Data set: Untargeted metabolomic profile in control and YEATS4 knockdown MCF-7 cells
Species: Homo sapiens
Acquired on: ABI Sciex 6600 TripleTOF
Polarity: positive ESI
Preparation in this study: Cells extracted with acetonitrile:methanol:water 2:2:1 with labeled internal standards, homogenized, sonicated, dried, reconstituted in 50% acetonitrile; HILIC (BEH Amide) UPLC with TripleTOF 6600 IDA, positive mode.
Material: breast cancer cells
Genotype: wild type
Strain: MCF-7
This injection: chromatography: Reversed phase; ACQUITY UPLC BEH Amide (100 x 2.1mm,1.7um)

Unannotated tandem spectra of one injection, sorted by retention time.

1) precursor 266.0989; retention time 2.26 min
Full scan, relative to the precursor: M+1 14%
136.064 (100)

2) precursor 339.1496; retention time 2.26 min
120.086 (100), 69.073 (51), 166.092 (44), 146.071 (42), 104.054 (37), 136.062 (36), 55.057 (26), 57.035 (26), 67.055 (26), 97.106 (26), 61.012 (21), 83.091 (21), 95.091 (21), 98.063 (21), 81.071 (15), 135.118 (15), 56.053 (10), 71.092 (10), 79.055 (10), 93.071 (10), 107.090 (10), 109.105 (10)

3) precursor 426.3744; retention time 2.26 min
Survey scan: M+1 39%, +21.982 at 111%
426.373 (100), 85.029 (89), 60.085 (16), 367.300 (16), 120.088 (11), 265.262 (11), 55.052 (5), 60.899 (5), 69.070 (5), 84.088 (5), 95.088 (5), 101.064 (5), 107.089 (5), 109.104 (5), 111.077 (5), 112.057 (5), 115.080 (5), 135.118 (5), 142.028 (5), 144.111 (5), 157.052 (5), 181.121 (5)

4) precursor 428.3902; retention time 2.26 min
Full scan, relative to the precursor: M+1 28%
428.389 (100), 85.029 (68), 369.317 (13), 60.086 (10), 426.381 (10), 410.174 (7), 57.069 (3), 71.088 (3), 86.010 (3), 95.100 (3), 136.064 (3), 137.048 (3), 144.074 (3), 153.174 (3), 165.157 (3), 167.170 (3), 173.224 (3), 190.029 (3), 210.189 (3), 249.262 (3), 258.785 (3), 266.275 (3)

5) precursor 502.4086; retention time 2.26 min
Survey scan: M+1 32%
502.407 (100), 85.029 (27), 60.083 (9), 95.088 (6), 107.086 (6), 121.106 (6), 135.125 (6), 136.067 (6), 428.392 (6), 67.059 (4), 79.054 (4), 81.072 (4), 91.057 (4), 93.073 (4), 133.103 (4), 161.131 (4), 195.013 (4), 305.180 (4), 361.294 (4), 104.871 (2), 109.104 (2), 119.093 (2)

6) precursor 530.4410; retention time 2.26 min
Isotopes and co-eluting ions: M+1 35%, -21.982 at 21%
530.445 (100), 502.404 (47), 103.043 (13), 341.319 (13), 389.285 (13), 81.073 (9), 85.032 (9), 91.056 (9), 133.108 (9), 136.066 (9), 60.082 (4), 67.055 (4), 92.859 (4), 105.057 (4), 107.082 (4), 119.087 (4), 121.072 (4), 122.089 (4), 123.053 (4), 135.120 (4), 137.109 (4), 143.078 (4)

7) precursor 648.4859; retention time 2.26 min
184.080 (100), 648.492 (25), 507.457 (9), 530.435 (9), 433.076 (5)

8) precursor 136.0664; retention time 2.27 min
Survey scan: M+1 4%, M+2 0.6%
119.040 (100), 136.067 (28), 92.027 (10), 94.042 (9), 67.032 (7), 65.016 (6)

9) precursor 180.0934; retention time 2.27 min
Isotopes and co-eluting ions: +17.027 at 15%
136.064 (100), 107.053 (91), 119.040 (78), 97.995 (68), 45.035 (53), 180.094 (47), 110.038 (44), 61.014 (27), 89.063 (27), 41.040 (18), 46.067 (18), 55.055 (18), 56.964 (18), 65.011 (18), 71.062 (18), 73.029 (18), 74.029 (18), 75.027 (18), 92.028 (18), 95.040 (18), 109.052 (18), 112.064 (18)

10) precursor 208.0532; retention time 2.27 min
193.153 (100), 61.012 (97), 58.997 (36), 56.049 (23), 114.038 (23), 123.074 (17), 178.128 (17), 192.136 (17), 73.010 (11), 82.068 (11), 86.991 (11), 88.023 (11), 120.081 (11), 160.046 (11), 190.114 (11), 43.041 (6), 45.035 (6), 46.918 (6), 57.037 (6), 68.056 (6), 71.028 (6), 74.061 (6)

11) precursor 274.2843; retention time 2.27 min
212.246 (100), 274.285 (76), 256.271 (46), 44.051 (31), 70.064 (31), 88.079 (31), 121.086 (31), 179.116 (31), 193.154 (31), 208.172 (31), 43.018 (15), 57.072 (15), 61.014 (15), 66.935 (15), 71.086 (15), 83.081 (15), 86.077 (15), 95.092 (15), 96.047 (15), 97.051 (15), 102.096 (15), 106.091 (15)

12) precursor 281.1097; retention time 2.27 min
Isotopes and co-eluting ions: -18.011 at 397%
136.064 (100), 148.068 (30), 236.081 (20), 70.029 (8), 101.027 (8), 151.035 (8), 178.079 (8), 150.033 (6), 72.044 (4), 82.026 (4), 100.040 (4), 133.053 (4), 149.028 (4), 177.074 (4), 194.076 (4), 212.248 (4), 274.273 (4)

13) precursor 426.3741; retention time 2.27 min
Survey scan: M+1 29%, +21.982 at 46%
85.030 (100), 426.373 (81), 60.085 (13), 265.260 (10), 367.305 (8), 57.032 (5), 97.103 (5), 136.072 (5), 144.111 (5), 269.190 (5), 325.249 (5)

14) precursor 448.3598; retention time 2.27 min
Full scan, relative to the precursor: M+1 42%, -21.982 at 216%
448.358 (100), 85.032 (82), 426.364 (36), 60.081 (14), 81.072 (14), 93.072 (14), 95.092 (14), 322.330 (14), 43.055 (7), 44.049 (7), 57.071 (7), 64.006 (7), 67.055 (7), 70.068 (7), 71.087 (7), 76.080 (7), 79.054 (7), 105.070 (7), 107.092 (7), 109.110 (7), 121.112 (7), 123.127 (7)

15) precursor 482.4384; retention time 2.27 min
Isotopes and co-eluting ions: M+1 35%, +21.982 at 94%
482.439 (100), 85.027 (36), 297.220 (13), 310.326 (13), 321.332 (13), 423.360 (13), 448.361 (13), 464.290 (13), 58.992 (6), 60.086 (6), 105.908 (6), 121.102 (6), 157.024 (6), 175.782 (6), 199.039 (6), 200.218 (6), 218.865 (6), 264.162 (6), 283.196 (6), 285.034 (6), 299.122 (6), 311.220 (6)

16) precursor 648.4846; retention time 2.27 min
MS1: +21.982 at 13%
184.078 (100), 482.436 (18), 507.479 (11), 110.078 (4), 139.072 (4), 183.796 (4), 185.092 (4), 186.089 (4), 186.229 (4), 187.120 (4), 201.204 (4), 255.834 (4), 262.755 (4), 307.042 (4), 311.267 (4), 325.221 (4), 337.825 (4), 345.906 (4), 348.780 (4), 349.796 (4), 355.200 (4), 387.670 (4)

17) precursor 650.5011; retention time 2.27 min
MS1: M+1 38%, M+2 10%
184.080 (100), 650.494 (25), 648.456 (3)

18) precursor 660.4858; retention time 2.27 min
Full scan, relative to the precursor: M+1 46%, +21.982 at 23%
184.084 (100), 519.456 (100), 650.472 (42), 382.285 (18), 86.099 (12), 268.237 (12), 467.378 (12), 495.388 (12), 48.985 (6), 62.954 (6), 82.866 (6), 87.056 (6), 107.941 (6), 185.075 (6), 191.064 (6), 213.071 (6), 271.327 (6), 275.786 (6), 278.945 (6), 283.241 (6), 313.689 (6), 315.055 (6)

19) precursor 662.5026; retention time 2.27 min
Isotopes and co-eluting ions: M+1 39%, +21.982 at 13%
521.479 (100), 184.084 (13), 519.462 (5), 211.211 (3), 237.234 (3), 660.464 (3)

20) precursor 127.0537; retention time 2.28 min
85.054 (100), 43.018 (50), 81.076 (50), 109.045 (50), 82.054 (25), 86.008 (25), 110.039 (25), 41.040 (21), 44.980 (21), 45.979 (21), 50.053 (21), 51.899 (21), 53.979 (21), 55.022 (21), 56.000 (21), 61.093 (21), 65.054 (21), 67.092 (21), 67.929 (21), 73.081 (21), 75.086 (21), 77.089 (21)

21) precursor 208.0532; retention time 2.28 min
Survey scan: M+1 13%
61.011 (100), 193.153 (51), 56.050 (17), 58.998 (13), 86.991 (13), 123.069 (13), 160.048 (13), 178.128 (13), 192.150 (13), 44.051 (9), 57.987 (9), 76.021 (9), 82.070 (9), 88.023 (9), 98.061 (9), 114.047 (9), 41.025 (4), 45.032 (4), 45.990 (4), 68.030 (4), 70.996 (4), 80.053 (4)

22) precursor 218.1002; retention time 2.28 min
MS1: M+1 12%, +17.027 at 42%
145.081 (100), 147.058 (27), 118.069 (8), 157.080 (6), 130.066 (4), 146.066 (4), 173.078 (4)

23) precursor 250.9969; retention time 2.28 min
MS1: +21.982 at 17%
223.988 (100), 145.076 (51), 110.073 (27), 147.054 (27), 196.976 (27), 59.050 (20), 98.988 (20), 81.074 (14), 82.052 (14), 117.055 (14), 118.069 (14), 137.048 (14), 247.731 (14), 41.026 (7), 63.084 (7), 67.058 (7), 72.083 (7), 83.037 (7), 84.046 (7), 102.063 (7), 108.045 (7), 114.973 (7)

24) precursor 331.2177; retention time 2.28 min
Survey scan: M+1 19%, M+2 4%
210.191 (100), 268.181 (93), 97.015 (35), 286.191 (34), 251.151 (31), 314.200 (17), 81.071 (11), 95.088 (11), 98.989 (11), 137.045 (11), 225.142 (11), 285.210 (11), 86.009 (9), 107.087 (9), 163.155 (9), 58.996 (7), 76.026 (7), 87.031 (7), 93.076 (7), 132.013 (7), 149.139 (7), 151.064 (7)

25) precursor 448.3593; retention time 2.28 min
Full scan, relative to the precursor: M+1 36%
448.355 (100), 268.184 (36), 210.197 (29), 67.057 (22), 85.028 (22), 314.190 (22), 60.084 (15), 69.072 (15), 81.074 (15), 86.106 (15), 95.089 (15), 123.127 (15), 149.024 (15), 157.052 (15), 207.129 (15), 262.185 (15), 121.105 (7), 135.125 (7), 137.105 (7), 144.104 (7), 147.024 (7), 150.014 (7)

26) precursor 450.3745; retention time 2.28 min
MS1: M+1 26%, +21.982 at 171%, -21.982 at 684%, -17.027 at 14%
450.372 (100), 85.032 (91), 448.349 (35), 60.083 (23), 86.100 (23), 249.144 (23), 42.071 (12), 47.904 (12), 81.074 (12), 95.087 (12), 96.864 (12), 97.105 (12), 115.968 (12), 121.910 (12), 123.116 (12), 135.113 (12), 137.000 (12), 141.100 (12), 157.047 (12), 164.883 (12), 171.024 (12), 179.159 (12)

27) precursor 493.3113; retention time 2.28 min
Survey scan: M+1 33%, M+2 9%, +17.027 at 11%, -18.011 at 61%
339.297 (100), 155.014 (25), 450.363 (12), 475.286 (12), 95.087 (8), 97.103 (8), 109.104 (8), 149.136 (8), 184.082 (8), 247.247 (8), 265.271 (8), 91.095 (4), 121.102 (4), 125.136 (4), 131.071 (4), 136.079 (4), 137.002 (4), 140.152 (4), 140.826 (4), 162.058 (4), 164.036 (4), 193.030 (4)

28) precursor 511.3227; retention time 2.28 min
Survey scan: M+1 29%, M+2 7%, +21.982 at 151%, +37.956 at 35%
339.299 (100), 173.024 (4), 135.117 (3), 155.014 (3), 265.262 (3)

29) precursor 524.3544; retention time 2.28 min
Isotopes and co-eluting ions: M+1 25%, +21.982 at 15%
184.080 (100), 339.294 (46), 167.079 (8), 411.388 (8), 45.944 (4), 47.042 (4), 81.068 (4), 83.085 (4), 86.102 (4), 87.046 (4), 101.957 (4), 121.109 (4), 147.107 (4), 148.956 (4), 175.026 (4), 186.080 (4), 189.771 (4), 245.099 (4), 277.199 (4), 296.684 (4), 314.145 (4), 325.332 (4)

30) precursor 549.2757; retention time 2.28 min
549.269 (100), 457.225 (71), 210.982 (51), 184.076 (38), 212.151 (26), 310.702 (26), 321.216 (26), 339.294 (26), 439.387 (26), 493.263 (26), 524.451 (26), 45.939 (13), 62.064 (13), 98.955 (13), 102.956 (13), 123.908 (13), 144.829 (13), 164.187 (13), 243.210 (13), 262.707 (13), 266.086 (13), 285.015 (13)

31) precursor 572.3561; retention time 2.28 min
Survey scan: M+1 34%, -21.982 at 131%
184.084 (100), 549.279 (23), 172.188 (15), 210.982 (15), 61.018 (8), 111.142 (8), 125.005 (8), 146.988 (8), 207.095 (8), 209.853 (8), 221.235 (8), 231.222 (8), 246.293 (8), 261.737 (8), 278.924 (8), 287.035 (8), 299.193 (8), 301.978 (8), 322.818 (8), 330.386 (8), 333.138 (8), 339.074 (8)

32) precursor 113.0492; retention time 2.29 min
43.031 (100), 95.063 (25), 42.038 (17), 69.009 (17), 44.037 (8), 54.035 (8), 68.049 (8), 70.070 (8), 80.049 (8), 81.059 (8), 90.013 (8), 96.011 (8), 111.053 (8), 40.916 (7), 50.053 (7), 50.948 (7), 51.972 (7), 60.007 (7), 60.895 (7), 61.923 (7), 63.972 (7), 66.049 (7)

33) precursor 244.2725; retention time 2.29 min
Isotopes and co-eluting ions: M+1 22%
130.071 (100), 146.066 (41), 71.088 (31), 43.054 (21), 84.048 (21), 85.033 (21), 95.084 (21), 100.078 (21), 112.064 (21), 118.068 (21), 144.087 (21), 170.064 (21), 171.101 (21), 180.182 (21), 244.275 (21), 55.055 (10), 57.074 (10), 67.057 (10), 74.034 (10), 79.058 (10), 80.053 (10), 83.088 (10)

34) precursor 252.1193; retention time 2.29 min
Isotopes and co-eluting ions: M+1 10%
136.066 (100), 117.058 (4)

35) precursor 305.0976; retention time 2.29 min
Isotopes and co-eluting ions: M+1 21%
136.066 (100), 159.031 (12), 71.050 (6)

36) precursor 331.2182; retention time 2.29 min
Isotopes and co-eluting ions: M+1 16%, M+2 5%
210.189 (100), 268.184 (75), 251.154 (37), 286.198 (37), 97.011 (28), 314.193 (25), 137.046 (16), 98.986 (15), 234.194 (12), 225.138 (12), 86.007 (11), 95.088 (11), 132.015 (11), 76.023 (9), 240.189 (9), 285.217 (9), 55.056 (7), 69.071 (7), 87.026 (7), 93.071 (7), 163.153 (7), 173.137 (7)

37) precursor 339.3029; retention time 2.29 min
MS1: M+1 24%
67.055 (100), 69.073 (61), 83.088 (58), 95.087 (56), 109.104 (53), 120.083 (46), 81.072 (44), 166.091 (40), 57.034 (38), 104.057 (35), 97.101 (34), 210.189 (25), 55.055 (23), 71.088 (23), 93.072 (23), 121.106 (23), 107.088 (19), 111.117 (19), 135.122 (19), 268.181 (19), 79.056 (14), 91.053 (14)

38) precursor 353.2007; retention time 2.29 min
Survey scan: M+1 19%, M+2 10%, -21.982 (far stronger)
275.219 (100), 83.089 (17), 95.089 (17), 312.054 (17), 69.074 (9), 70.069 (9), 81.073 (9), 91.025 (9), 109.104 (9), 120.085 (9), 121.103 (9), 148.086 (9), 162.132 (9), 220.191 (9), 250.179 (9), 257.941 (9), 263.190 (9), 307.187 (9), 336.138 (9), 339.310 (9), 218.088 (7), 218.779 (7)

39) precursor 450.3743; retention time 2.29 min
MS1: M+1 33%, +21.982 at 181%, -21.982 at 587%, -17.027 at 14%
450.372 (100), 85.029 (35), 95.089 (17), 157.054 (17), 60.084 (9), 69.079 (9), 73.077 (9), 107.089 (9), 109.104 (9), 119.066 (9), 123.125 (9), 139.101 (9), 151.114 (9), 165.159 (9), 179.114 (9), 181.114 (9), 184.082 (9), 185.103 (9), 207.972 (9), 229.279 (9), 235.024 (9), 237.087 (9)

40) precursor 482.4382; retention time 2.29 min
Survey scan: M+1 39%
482.437 (100), 85.033 (23), 472.371 (18), 60.079 (9), 310.321 (9), 40.964 (5), 94.066 (5), 111.121 (5), 112.887 (5), 144.109 (5), 147.058 (5), 167.148 (5), 168.189 (5), 196.915 (5), 225.206 (5), 241.148 (5), 258.957 (5), 264.155 (5), 283.196 (5), 311.262 (5), 313.289 (5), 317.337 (5)

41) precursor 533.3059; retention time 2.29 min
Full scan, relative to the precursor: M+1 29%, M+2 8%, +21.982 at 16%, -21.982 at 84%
195.009 (100), 533.314 (21), 339.307 (17), 482.446 (7), 143.025 (4), 144.021 (4), 269.045 (4), 379.299 (4), 441.251 (4)

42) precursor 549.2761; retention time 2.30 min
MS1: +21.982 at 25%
457.216 (100), 549.270 (93), 195.013 (74), 210.986 (56), 339.318 (56), 533.298 (56), 475.222 (37), 493.248 (37), 94.123 (19), 95.087 (19), 97.104 (19), 123.036 (19), 137.078 (19), 184.084 (19), 192.967 (19), 200.119 (19), 222.988 (19), 235.044 (19), 245.870 (19), 265.111 (19), 265.860 (19), 288.110 (19)

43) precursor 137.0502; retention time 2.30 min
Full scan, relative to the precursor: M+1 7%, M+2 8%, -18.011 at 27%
119.038 (100), 120.045 (88), 110.037 (63), 137.048 (63), 94.070 (51), 55.029 (38), 93.034 (38), 67.031 (25), 82.045 (25), 92.028 (25), 95.063 (25), 130.850 (25), 42.034 (13), 66.042 (13), 68.035 (13), 76.925 (13), 81.052 (13), 109.053 (13), 40.962 (11), 43.036 (11), 49.013 (11), 58.953 (11)

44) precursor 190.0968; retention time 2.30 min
58.997 (100), 98.066 (80), 86.989 (60), 70.070 (40), 86.063 (40), 99.028 (40), 105.001 (40), 143.080 (40), 145.081 (40), 41.037 (20), 43.020 (20), 57.070 (20), 58.066 (20), 67.032 (20), 69.037 (20), 85.095 (20), 92.027 (20), 94.040 (20), 101.047 (20), 109.063 (20), 110.068 (20), 117.024 (20)

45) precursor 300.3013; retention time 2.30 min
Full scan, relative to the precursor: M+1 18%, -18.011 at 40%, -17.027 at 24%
136.066 (100), 95.087 (50), 137.069 (50), 300.305 (50), 97.104 (25), 98.066 (25), 132.107 (25), 141.088 (25), 144.064 (25), 151.116 (25), 170.037 (25), 181.159 (25), 185.065 (25), 195.115 (25), 201.902 (25), 213.018 (25), 216.034 (25), 223.278 (25), 225.953 (25), 228.272 (25), 239.756 (25), 242.770 (25)

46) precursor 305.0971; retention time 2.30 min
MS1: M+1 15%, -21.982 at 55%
159.035 (100), 136.063 (9), 41.014 (5), 89.060 (5), 110.063 (5), 114.066 (5), 149.103 (5), 167.083 (5), 177.046 (5), 181.049 (5), 190.058 (5), 196.013 (5), 225.079 (5), 226.282 (5), 230.983 (5), 235.889 (5), 245.022 (5), 252.061 (5), 257.088 (5), 273.148 (5), 288.096 (5), 300.310 (5)

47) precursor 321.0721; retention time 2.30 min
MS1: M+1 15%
264.276 (100), 43.056 (50), 49.908 (50), 57.074 (50), 60.050 (50), 86.098 (50), 120.083 (50), 142.127 (50), 149.021 (50), 165.033 (50), 172.070 (50), 175.004 (50), 254.304 (50), 270.160 (50), 282.279 (50), 300.341 (50), 318.304 (50), 215.153 (43), 216.046 (43), 217.084 (43), 218.960 (43), 219.245 (43)

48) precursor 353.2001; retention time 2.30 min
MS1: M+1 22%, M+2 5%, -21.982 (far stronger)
275.219 (100), 105.073 (10), 249.200 (10), 321.310 (10), 58.939 (5), 67.053 (5), 87.079 (5), 94.855 (5), 145.081 (5), 160.107 (5), 162.128 (5), 171.896 (5), 196.127 (5), 236.823 (5), 249.055 (5), 289.204 (5), 302.689 (5), 313.030 (5), 326.368 (5), 329.317 (5), 336.061 (5), 343.738 (5)

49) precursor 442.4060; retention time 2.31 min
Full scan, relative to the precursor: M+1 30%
275.221 (100), 85.031 (75), 155.035 (50), 159.081 (50), 59.049 (25), 60.085 (25), 69.068 (25), 87.025 (25), 95.076 (25), 106.082 (25), 111.964 (25), 132.077 (25), 142.098 (25), 160.080 (25), 191.101 (25), 192.850 (25), 200.091 (25), 235.827 (25), 281.173 (25), 317.317 (25), 328.140 (25), 353.180 (25)

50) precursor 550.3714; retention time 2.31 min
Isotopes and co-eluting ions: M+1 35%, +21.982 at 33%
184.080 (100), 550.374 (21), 472.356 (13), 221.097 (5), 264.285 (5), 281.972 (5), 361.190 (5)

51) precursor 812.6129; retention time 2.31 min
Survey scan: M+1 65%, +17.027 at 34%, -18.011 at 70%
774.594 (100), 361.294 (71), 756.586 (57), 184.084 (40), 671.577 (32), 727.542 (32), 754.570 (32), 502.316 (24), 794.568 (24), 185.086 (16), 262.063 (16), 349.323 (16), 362.291 (16), 753.478 (16), 161.110 (8), 186.078 (8), 202.258 (8), 219.839 (8), 250.295 (8), 264.926 (8), 291.148 (8), 314.255 (8)

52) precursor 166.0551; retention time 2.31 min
148.043 (100), 120.083 (89), 166.058 (61), 103.058 (46), 121.035 (46), 93.075 (31), 96.072 (31), 108.047 (31), 65.040 (15), 66.097 (15), 77.959 (15), 79.022 (15), 80.050 (15), 82.057 (15), 83.933 (15), 92.003 (15), 94.071 (15), 95.056 (15), 106.042 (15), 107.040 (15), 107.917 (15), 109.051 (15)

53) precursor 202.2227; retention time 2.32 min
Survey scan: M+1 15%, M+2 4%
43.057 (100), 62.064 (67), 84.047 (67), 112.022 (67), 120.083 (67), 148.045 (67), 156.075 (67), 44.049 (33), 53.039 (33), 58.071 (33), 66.922 (33), 76.024 (33), 79.019 (33), 83.004 (33), 86.095 (33), 98.102 (33), 103.051 (33), 108.050 (33), 120.935 (33), 121.075 (33), 123.887 (33), 137.059 (33)

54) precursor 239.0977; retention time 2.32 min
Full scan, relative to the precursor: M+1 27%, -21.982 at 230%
230.253 (100), 98.981 (25), 212.246 (25), 57.071 (17), 71.089 (17), 119.089 (17), 120.045 (17), 126.059 (17), 51.061 (8), 55.056 (8), 56.942 (8), 60.915 (8), 62.064 (8), 69.053 (8), 81.905 (8), 85.102 (8), 95.058 (8), 106.864 (8), 108.050 (8), 109.036 (8), 111.046 (8), 112.082 (8)

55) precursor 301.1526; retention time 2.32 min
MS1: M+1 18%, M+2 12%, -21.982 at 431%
145.077 (100), 100.024 (50), 109.044 (50), 122.076 (50), 128.036 (50), 143.151 (50), 161.090 (50), 171.065 (50), 180.075 (50), 185.019 (50), 185.999 (50), 193.069 (50), 194.134 (50), 216.257 (50), 222.082 (50), 249.058 (50), 255.062 (50), 257.088 (50), 183.217 (43), 183.939 (43), 186.874 (43), 187.118 (43)

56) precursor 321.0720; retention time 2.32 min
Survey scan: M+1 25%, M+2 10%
120.082 (100), 44.028 (50), 58.912 (50), 83.108 (50), 87.043 (50), 112.054 (50), 142.046 (50), 145.047 (50), 163.046 (50), 174.014 (50), 175.006 (50), 176.019 (50), 177.038 (50), 195.775 (50), 206.033 (50), 218.823 (50), 230.272 (50), 233.008 (50), 248.056 (50), 261.076 (50), 286.207 (50), 303.141 (50)

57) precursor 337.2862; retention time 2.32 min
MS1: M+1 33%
182.087 (100), 154.099 (66), 109.101 (50), 67.054 (33), 69.072 (33), 81.075 (33), 95.092 (33), 55.055 (17), 57.035 (17), 79.059 (17), 83.080 (17), 97.108 (17), 99.080 (17), 111.084 (17), 114.072 (17), 119.915 (17), 121.109 (17), 126.029 (17), 136.066 (17), 151.106 (17), 199.257 (17), 205.134 (17)

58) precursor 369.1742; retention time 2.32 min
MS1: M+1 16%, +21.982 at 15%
84.045 (100), 61.065 (50), 81.076 (50), 90.884 (50), 96.088 (50), 107.069 (50), 110.009 (50), 136.020 (50), 146.930 (50), 149.916 (50), 154.090 (50), 161.053 (50), 164.093 (50), 165.199 (50), 173.824 (50), 186.049 (50), 191.768 (50), 268.981 (50), 273.738 (50), 281.074 (50), 288.055 (50), 289.826 (50)

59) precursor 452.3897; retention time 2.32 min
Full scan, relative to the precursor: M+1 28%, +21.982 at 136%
452.394 (100), 120.086 (55), 85.033 (33), 86.099 (33), 174.063 (33), 81.069 (22), 136.059 (22), 146.066 (22), 203.052 (22), 279.173 (22), 369.444 (22), 44.963 (11), 60.081 (11), 103.041 (11), 133.097 (11), 135.110 (11), 139.135 (11), 144.111 (11), 145.125 (11), 160.833 (11), 181.920 (11), 207.162 (11)

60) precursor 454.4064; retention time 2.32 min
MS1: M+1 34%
454.408 (100), 85.031 (56), 60.081 (10), 395.334 (8), 144.106 (6), 293.298 (4), 311.233 (4), 109.102 (3), 120.086 (3), 121.108 (3), 135.118 (3), 269.186 (3), 282.291 (3), 283.201 (3), 300.278 (3), 325.244 (3), 339.266 (3), 452.400 (3)

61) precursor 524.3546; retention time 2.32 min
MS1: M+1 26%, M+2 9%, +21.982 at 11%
184.080 (100), 454.414 (31), 60.082 (5), 86.098 (5), 297.142 (5), 395.326 (5)

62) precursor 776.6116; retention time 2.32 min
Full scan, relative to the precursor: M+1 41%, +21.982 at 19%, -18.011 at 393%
776.606 (100), 184.078 (55), 758.586 (10), 599.521 (4), 774.226 (4), 522.362 (3), 607.687 (3)

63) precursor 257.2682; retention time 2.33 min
257.266 (100), 62.062 (14), 69.053 (14), 71.086 (14), 72.060 (14), 99.056 (14), 113.840 (14), 123.892 (14), 170.862 (14), 185.099 (14), 222.076 (14), 162.800 (12), 170.103 (12), 171.845 (12), 175.013 (12), 177.986 (12), 179.169 (12), 181.195 (12), 183.895 (12), 186.909 (12), 188.870 (12), 191.010 (12)
